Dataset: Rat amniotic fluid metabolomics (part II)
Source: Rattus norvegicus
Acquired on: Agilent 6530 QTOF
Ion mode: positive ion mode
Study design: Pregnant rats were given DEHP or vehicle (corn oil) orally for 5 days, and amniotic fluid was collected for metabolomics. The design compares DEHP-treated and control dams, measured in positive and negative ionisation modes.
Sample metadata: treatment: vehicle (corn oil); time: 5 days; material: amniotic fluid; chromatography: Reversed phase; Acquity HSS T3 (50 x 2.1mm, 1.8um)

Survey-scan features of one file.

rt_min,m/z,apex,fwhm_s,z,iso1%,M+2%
24.76,483.381,2.0e3,4,-,-,-
24.77,770.573,3.8e3,6,-,-,-
24.77,378.750,3.5e3,4,2,49,-
24.77,740.547,3.0e3,3,-,-,-
24.77,818.560,2.5e3,5,-,-,-
24.77,398.287,2.4e3,5,-,-,-
24.77,205.987,2.0e3,13,-,-,-
24.78,766.569,7.8e3,9,1,52,-
24.78,770.056,3.7e3,5,-,-,-
24.78,786.570,3.3e3,6,2,54,-
24.78,744.590,3.2e3,8,1,60,-
24.78,775.049,2.3e3,3,-,-,-
24.78,793.050,1.9e3,4,-,-,-
24.79,781.568,2.9e3,3,-,-,-
24.79,851.557,8.4e3,8,-,-,-
24.79,391.777,3.4e3,7,2,64,-
24.79,767.049,2.6e3,5,-,-,-
24.79,392.275,2.0e3,4,-,-,-
24.80,862.511,8.4e3,7,1,52,60
24.80,451.748,7.2e3,6,2,39,-
24.80,845.538,6.9e3,4,1,41,35
24.80,854.487,3.2e3,6,-,-,-
24.80,902.504,2.1e3,8,1,55,62
24.80,421.268,1.9e3,8,2,49,-
24.81,788.543,8.9e3,5,2,98,-
24.81,789.540,7.7e3,6,2,60,-
24.81,339.183,7.6e3,6,1,23,40
24.81,408.756,7.3e3,6,2,46,-
24.81,464.749,7.1e3,6,2,57,-
24.81,813.550,6.5e3,6,2,89,-
24.81,401.766,3.5e3,6,2,49,-
24.81,409.756,3.3e3,6,2,54,-
24.81,809.041,2.9e3,6,2,96,-
24.81,407.757,2.5e3,5,2,46,-
24.81,853.511,2.5e3,6,-,-,-
24.81,548.026,2.4e3,3,3,92,-
24.81,848.041,2.0e3,5,2,101,-
24.81,839.522,2.0e3,7,2,83,-
24.81,617.279,1.9e3,6,-,-,-
24.81,771.565,1.9e3,12,2,69,-
24.82,798.546,3.1e3,8,1,63,-
24.82,845.040,3.1e3,3,-,-,-
24.82,912.518,3.1e3,7,1,56,-
24.82,836.513,2.7e3,7,1,82,71
24.82,804.561,2.6e3,17,1,68,-
24.82,832.031,2.0e3,4,1,48,-
24.82,835.035,2.0e3,3,-,-,-
24.84,852.520,5.0e3,6,-,-,-
24.84,425.279,2.8e3,6,-,-,-
24.84,459.734,2.8e3,8,2,61,-
24.84,855.492,2.0e3,5,-,-,-
24.85,808.078,2.1e3,8,-,-,-
24.86,734.598,5.7e3,4,-,-,-
24.86,386.779,4.8e3,4,-,-,-
24.86,799.568,2.7e3,3,2,81,-
24.87,756.578,1.0e4,3,-,-,-
24.87,733.620,8.0e3,5,-,-,-
24.87,386.288,6.7e3,5,-,-,-
24.88,833.611,5.8e3,4,-,-,-
24.88,805.610,4.8e3,4,-,-,-
24.88,819.579,3.9e3,6,2,85,-
24.88,806.595,3.4e3,4,-,-,-
24.89,416.779,9.6e3,5,2,54,-
24.89,792.561,3.4e3,5,1,53,-
24.89,817.068,2.5e3,5,-,-,-
24.89,411.292,2.5e3,6,2,76,-
24.89,185.109,4.5e3,19,-,-,-
24.89,436.305,3.4e3,6,-,-,-
24.89,924.571,3.2e3,5,1,78,-
24.90,750.543,4.0e3,5,-,-,-
24.90,914.538,3.4e3,7,1,60,56
24.90,394.750,3.4e3,5,-,-,-
24.90,425.768,2.6e3,4,2,57,-
24.90,884.575,2.2e3,5,-,-,-
24.90,395.238,2.2e3,10,-,-,-
24.90,918.546,1.9e3,10,1,67,-
24.91,127.964,8.4e3,4,-,-,-
24.91,638.481,2.3e3,4,-,-,-
24.91,158.998,2.3e3,20,-,-,-
24.92,637.481,4.8e3,5,1,50,-
24.92,144.975,3.9e3,4,-,-,-
24.92,272.948,2.1e3,4,-,-,-
24.92,925.714,2.1e3,7,1,62,-
24.92,161.972,2.0e3,9,-,-,-
24.92,169.098,2.0e3,7,-,-,-
24.92,103.963,1.9e3,48,-,-,-
24.93,881.755,1.1e4,7,1,60,25
24.93,182.972,3.5e3,9,-,-,-
24.93,391.758,2.9e3,4,-,-,-
24.93,669.558,2.5e3,6,-,-,-
24.93,360.322,2.3e3,7,-,-,-
24.94,127.956,9.0e3,27,-,-,-
24.94,827.708,7.2e3,7,1,60,-
24.94,855.729,6.8e3,6,-,-,-
24.94,127.981,5.4e3,7,-,-,-
24.94,905.756,4.1e3,7,-,-,-
24.94,879.735,2.2e3,9,1,64,-
24.94,754.569,2.1e3,5,-,-,-
24.94,290.933,2.0e3,4,-,-,-
24.94,903.741,2.0e3,5,-,-,-
24.94,309.208,1.9e3,15,-,-,-
24.94,744.555,3.0e3,9,-,-,-
24.94,128.980,1.9e3,8,-,-,-
24.95,805.581,2.1e3,3,-,-,-
24.96,792.572,4.4e3,6,1,55,-
24.96,504.344,3.3e3,5,1,27,-
24.96,383.367,3.1e3,5,1,35,-
24.96,807.561,3.0e3,9,2,75,-
24.96,859.583,2.5e3,6,-,-,-
24.96,796.564,2.0e3,10,-,-,-
24.97,986.513,2.1e3,9,1,83,46
24.98,403.754,1.1e4,5,2,54,-
24.98,790.537,1.0e4,4,1,52,-
24.98,891.540,6.4e3,8,-,-,-
24.98,404.764,2.0e3,3,-,-,-
24.99,912.526,6.6e3,6,1,57,60
24.99,884.529,4.1e3,5,1,78,-
24.99,904.503,3.0e3,6,1,58,-
24.99,820.047,2.1e3,5,-,-,-
24.99,819.563,2.1e3,9,-,-,-
24.99,849.544,1.9e3,6,-,-,-
24.99,894.551,1.2e4,5,1,49,20
24.99,433.763,7.0e3,6,2,60,-
24.99,895.550,6.4e3,6,1,38,32
24.99,809.053,5.3e3,5,-,-,-
24.99,859.055,2.3e3,5,2,123,-
24.99,895.044,2.2e3,5,1,63,-
25.00,838.557,7.4e3,5,2,102,-
25.00,892.538,5.4e3,8,1,54,-
25.00,864.065,4.9e3,4,2,72,-
25.00,434.763,4.2e3,5,2,46,-
25.00,476.757,3.9e3,6,2,60,-
25.00,851.564,3.4e3,10,1,51,28
25.00,770.570,3.3e3,7,-,-,-
25.00,848.556,2.6e3,7,-,-,-
25.00,832.068,2.0e3,5,-,-,-
25.00,581.368,1.9e3,5,3,91,-
25.01,890.538,1.1e4,9,-,-,-
25.01,361.167,7.0e3,6,-,-,-
25.01,619.294,5.4e3,9,-,-,-
25.01,489.756,5.0e3,6,2,50,-
25.01,902.529,4.3e3,6,-,-,-
25.01,740.555,4.0e3,6,1,47,-
25.01,718.572,2.8e3,3,1,55,-
25.01,426.773,2.4e3,7,2,67,-
25.01,484.742,2.3e3,7,2,53,-
25.01,903.521,2.2e3,7,-,-,-
25.02,872.553,1.9e3,5,2,70,-
25.03,146.959,2.6e3,6,-,-,-
25.03,852.068,2.2e3,6,-,-,-
25.03,748.585,1.9e3,4,-,-,-
25.04,826.557,3.7e3,9,2,86,-
25.04,620.296,2.2e3,10,-,-,-
25.04,820.580,1.0e4,6,2,101,-
25.04,817.575,8.8e3,8,2,79,-
25.04,778.614,5.6e3,4,1,55,-
25.04,852.059,2.1e3,9,-,-,-
25.04,828.551,2.0e3,6,-,-,-
25.05,605.317,2.8e3,11,-,-,-
25.06,337.168,4.9e3,5,-,-,-
25.06,888.525,4.8e3,6,1,58,-
25.06,878.539,3.7e3,6,1,41,-
25.06,869.544,2.9e3,7,-,-,-
25.06,861.545,2.3e3,6,-,-,-
25.06,880.503,2.2e3,6,-,-,-
25.06,938.531,1.9e3,6,1,56,-
25.07,870.550,6.7e3,6,-,-,-
25.07,805.571,6.3e3,5,2,90,-
25.07,816.578,4.1e3,4,-,-,-
25.08,866.540,1.1e4,5,1,53,50
25.08,831.632,6.0e3,7,-,-,-
25.08,588.532,5.7e3,5,1,49,-
25.08,421.763,4.2e3,7,2,49,-
25.08,464.756,3.0e3,7,2,50,-
25.08,815.058,2.9e3,4,2,99,-
25.09,477.755,4.1e3,8,-,-,-
25.09,962.515,2.8e3,5,1,67,35
25.09,472.743,1.9e3,6,2,67,-
25.10,424.305,4.6e3,8,-,-,-
25.10,144.978,4.0e3,11,-,-,-
25.11,877.710,2.0e3,3,-,-,-
25.12,858.597,9.9e3,7,1,60,-
25.12,187.984,3.5e3,305,-,-,-
25.13,836.614,5.3e3,8,1,60,-
25.13,437.785,4.6e3,6,2,51,-
25.13,147.954,4.4e3,89,-,-,-
25.14,877.724,2.2e3,15,-,-,-
25.14,128.977,2.1e3,11,-,-,-
25.14,804.620,4.3e3,4,-,-,-
25.15,752.559,7.6e3,4,1,49,21
25.15,702.544,6.6e3,5,1,47,-
25.15,370.749,5.7e3,6,2,49,-
25.15,429.371,4.2e3,7,1,43,-
25.15,637.480,3.7e3,5,1,48,-
25.15,724.527,3.2e3,5,1,62,-
25.15,371.250,3.2e3,6,-,-,-
25.16,720.592,1.2e4,6,1,49,17
25.16,395.756,8.1e3,5,2,51,-
25.16,774.555,3.6e3,3,-,-,-
25.16,766.572,2.9e3,6,1,46,36
25.16,272.946,2.7e3,7,-,-,-
25.17,379.772,9.5e3,6,2,45,-
25.17,127.956,8.4e3,7,-,-,-
25.17,127.979,6.0e3,7,-,-,-
25.18,539.408,3.1e3,9,1,44,-
25.19,881.756,1.1e4,17,-,-,-
25.19,796.583,3.0e3,9,1,59,-
25.19,178.950,2.1e3,16,-,-,-
25.20,229.944,2.6e3,26,-,-,-
25.20,927.738,2.5e3,18,-,-,-
25.20,295.193,2.4e3,17,-,-,-
25.21,127.963,9.6e3,9,-,-,-
25.21,827.710,6.8e3,16,1,61,-
25.21,697.581,4.7e3,32,-,-,-
25.21,867.738,2.4e3,18,1,61,-
25.22,305.019,2.6e3,45,-,-,-
25.22,926.725,2.5e3,8,-,-,-
25.22,142.032,1.9e3,15,-,-,-
25.24,882.759,6.8e3,17,1,40,-
25.24,167.064,4.8e3,5,-,-,-
25.24,798.544,4.6e3,5,1,63,-
25.24,865.725,2.7e3,41,1,64,-
25.24,503.492,2.4e3,6,1,47,-
25.24,481.510,2.2e3,5,1,44,-
25.26,304.259,2.3e3,6,-,-,-
25.26,205.988,1.9e3,39,-,-,-
25.27,304.261,2.1e3,19,-,-,-
25.28,563.466,1.1e4,4,1,33,8
25.28,185.110,5.3e3,89,-,-,-
25.28,144.979,4.5e3,4,-,-,-
25.28,133.971,2.1e3,9,-,-,-
25.29,856.745,7.6e3,78,-,-,-
25.29,713.583,5.4e3,22,1,62,17
25.29,669.560,5.3e3,16,1,56,-
25.29,272.948,3.4e3,24,-,-,-
25.29,128.981,2.0e3,3,-,-,-
25.29,214.985,2.7e3,33,-,-,-
25.30,397.383,5.6e3,5,1,31,-
25.30,146.958,2.7e3,61,-,-,-
25.31,401.767,4.3e3,5,2,40,-
25.31,833.587,2.5e3,9,-,-,-
25.31,728.557,2.3e3,11,1,58,-
25.32,408.766,3.0e3,18,-,-,-
25.32,826.544,2.3e3,5,-,-,-
25.33,835.613,8.5e3,6,-,-,-
25.33,778.574,3.4e3,16,1,59,-
25.33,402.769,2.1e3,5,2,57,-
25.33,814.616,2.1e3,6,-,-,-
25.33,843.588,1.9e3,6,-,-,-
25.34,812.613,8.3e3,5,-,-,-
25.34,425.784,5.1e3,5,2,49,-
25.34,818.606,3.8e3,5,1,53,-
25.34,796.607,2.6e3,7,-,-,-
25.34,399.296,8.4e3,7,2,54,-
25.34,858.607,6.1e3,5,1,55,24
25.34,774.546,5.1e3,5,-,-,-
25.34,816.585,3.5e3,5,-,-,-
25.34,305.020,2.4e3,6,-,-,-
25.34,817.603,2.3e3,4,-,-,-
25.36,752.559,1.2e4,6,1,56,19
25.36,395.757,1.1e4,5,2,47,-
25.36,812.618,8.0e3,9,1,63,23
25.36,437.791,2.7e3,3,-,-,-
25.36,117.957,2.3e3,48,-,-,-
25.36,590.545,2.1e3,4,1,44,-
25.37,425.787,5.9e3,10,-,-,-
25.37,766.383,4.1e3,6,-,-,-
25.38,371.718,9.8e3,5,2,51,-
25.38,765.380,9.0e3,5,1,46,56
25.38,722.528,4.2e3,6,1,64,29
25.38,791.417,2.8e3,4,1,45,-
25.38,757.348,2.4e3,5,1,53,47
25.38,100.962,2.2e3,99,-,-,-
25.38,776.423,1.9e3,4,1,53,-
25.39,694.499,9.7e3,5,-,-,-
25.39,127.980,5.6e3,6,-,-,-
25.39,747.409,3.8e3,5,1,61,-
25.39,755.351,3.0e3,6,-,-,-
25.39,295.198,2.2e3,5,-,-,-
25.40,127.957,8.5e3,8,-,-,-
25.42,168.015,2.0e3,43,-,-,-
25.43,537.395,5.9e3,4,1,40,19
25.44,305.017,2.6e3,3,-,-,-
25.44,781.599,2.2e3,4,-,-,-
25.44,270.936,1.9e3,7,-,-,-
25.44,842.561,2.6e3,6,-,-,-
25.44,808.616,2.1e3,7,1,57,-
25.44,304.945,2.0e3,3,-,-,-
25.45,412.801,2.8e3,9,-,-,-
25.45,852.570,2.5e3,5,1,55,-
25.45,409.766,2.3e3,8,-,-,-
25.45,846.560,2.2e3,5,-,-,-
25.46,409.262,2.1e3,5,-,-,-
25.47,392.778,2.3e3,4,-,-,-
25.48,631.577,4.4e3,5,1,44,18
25.48,191.022,2.0e3,14,-,-,-
25.50,295.194,2.7e3,15,-,-,-
25.50,309.208,2.6e3,24,-,-,-
25.50,973.719,1.9e3,12,-,-,-
25.51,229.942,2.2e3,7,-,-,-
25.51,161.971,2.2e3,56,-,-,-
25.52,689.160,4.7e3,5,1,65,57
25.52,272.947,3.9e3,73,-,-,-
25.52,684.204,3.4e3,5,1,62,53
25.52,128.979,2.1e3,10,-,-,-
25.53,663.497,1.0e4,6,1,49,17
25.53,395.224,1.9e3,32,-,-,-
25.54,336.223,2.1e3,29,-,-,-
25.54,205.986,1.9e3,4,-,-,-
25.54,155.127,2.2e3,31,-,-,-
25.54,304.262,2.0e3,15,-,-,-
25.55,713.554,3.2e3,4,1,60,-
25.55,105.474,2.0e3,125,-,-,-
25.56,927.742,2.8e3,37,-,-,-
25.56,867.737,2.0e3,23,-,-,-
25.57,929.765,2.2e3,9,-,-,-
25.57,973.726,2.0e3,37,1,75,-
25.57,718.610,2.0e3,5,-,-,-
25.58,796.617,5.2e3,4,1,53,21
25.58,818.606,4.9e3,7,1,57,28
25.59,127.957,8.8e3,10,-,-,-
25.59,417.780,4.4e3,3,-,-,-
25.59,393.275,3.1e3,6,-,-,-
25.59,857.746,2.8e3,61,-,-,-
25.59,418.287,2.3e3,5,-,-,-
25.59,392.765,6.3e3,6,-,-,-
25.59,785.646,6.0e3,6,1,52,21
25.59,412.304,5.5e3,7,2,53,-
25.59,746.575,5.1e3,5,1,50,17
25.59,994.715,2.8e3,5,1,70,-
25.59,768.567,2.4e3,6,1,63,-
25.59,128.976,2.0e3,7,-,-,-
25.60,182.970,4.0e3,38,-,-,-
25.61,807.631,4.5e3,7,-,-,-
25.63,808.620,2.7e3,4,-,-,-
25.63,872.572,2.5e3,7,1,67,-
25.63,964.535,2.3e3,8,1,67,41
25.63,870.565,2.0e3,8,1,61,-
25.64,506.361,4.4e3,7,-,-,-
25.64,878.587,3.8e3,7,1,53,-
25.64,811.094,2.4e3,4,-,-,-
25.64,868.561,3.7e3,7,-,-,-
25.64,438.794,2.6e3,8,2,61,-
25.64,339.186,2.2e3,7,-,-,-
25.64,869.575,2.2e3,9,-,-,-
25.64,535.413,2.0e3,6,-,-,-
25.65,838.633,3.3e3,7,1,51,34
25.65,270.934,2.1e3,15,-,-,-
25.66,860.615,4.9e3,7,1,63,-
25.67,662.570,2.1e3,5,1,52,-
25.68,844.621,3.7e3,6,1,66,-
25.69,127.981,6.0e3,7,-,-,-
25.69,822.634,2.9e3,8,1,58,-
25.69,895.620,2.8e3,7,1,63,-
25.69,435.296,2.4e3,5,-,-,-
25.70,891.612,2.1e3,5,1,66,61
25.70,783.632,1.9e3,5,-,-,-
25.71,434.299,4.5e3,6,2,57,-
25.71,467.287,3.0e3,6,2,50,-
25.73,666.575,3.2e3,5,-,-,-
25.74,133.971,1.9e3,4,-,-,-
25.74,577.481,2.3e3,6,1,41,-
25.75,127.963,9.0e3,7,-,-,-
25.77,304.945,2.4e3,6,-,-,-
25.77,318.950,2.3e3,7,-,-,-
25.78,205.988,2.1e3,15,-,-,-
25.79,316.233,3.4e3,7,2,38,-
25.80,214.984,2.4e3,12,-,-,-
25.81,167.064,5.3e3,14,1,15,-
25.81,926.736,4.8e3,54,-,-,-
25.82,295.196,2.5e3,11,-,-,-
25.82,205.988,2.2e3,13,-,-,-
25.84,304.949,2.0e3,3,-,-,-
25.84,925.727,6.9e3,58,-,-,-
25.84,880.744,3.6e3,28,-,-,-
25.84,673.582,2.2e3,42,-,-,-
25.85,144.978,4.5e3,119,-,-,-
25.85,229.942,2.6e3,19,-,-,-
25.86,170.990,2.1e3,34,-,-,-
25.88,814.635,2.2e3,13,1,56,-
25.89,185.990,4.7e3,89,-,-,-
25.89,336.223,2.2e3,26,-,-,-
25.89,395.223,2.0e3,43,-,-,-
25.89,341.241,2.2e3,6,2,49,-
25.89,426.796,2.1e3,15,1,30,-
25.90,323.226,2.0e3,17,-,-,-
25.91,127.956,9.4e3,10,-,-,-
25.91,309.209,2.8e3,29,-,-,-
25.92,295.191,2.8e3,16,-,-,-
25.93,715.529,5.0e3,6,1,59,20
25.94,411.811,2.4e3,6,2,55,-
25.94,290.935,2.1e3,20,-,-,-
25.94,929.773,2.1e3,29,-,-,-
25.94,419.309,2.0e3,7,2,57,-
25.95,304.952,2.3e3,15,-,-,-
25.96,158.996,2.7e3,91,-,-,-
25.96,133.971,2.0e3,5,-,-,-
25.97,927.746,2.7e3,34,-,-,-
25.97,603.499,2.5e3,6,1,37,-
25.97,117.955,2.5e3,7,-,-,-
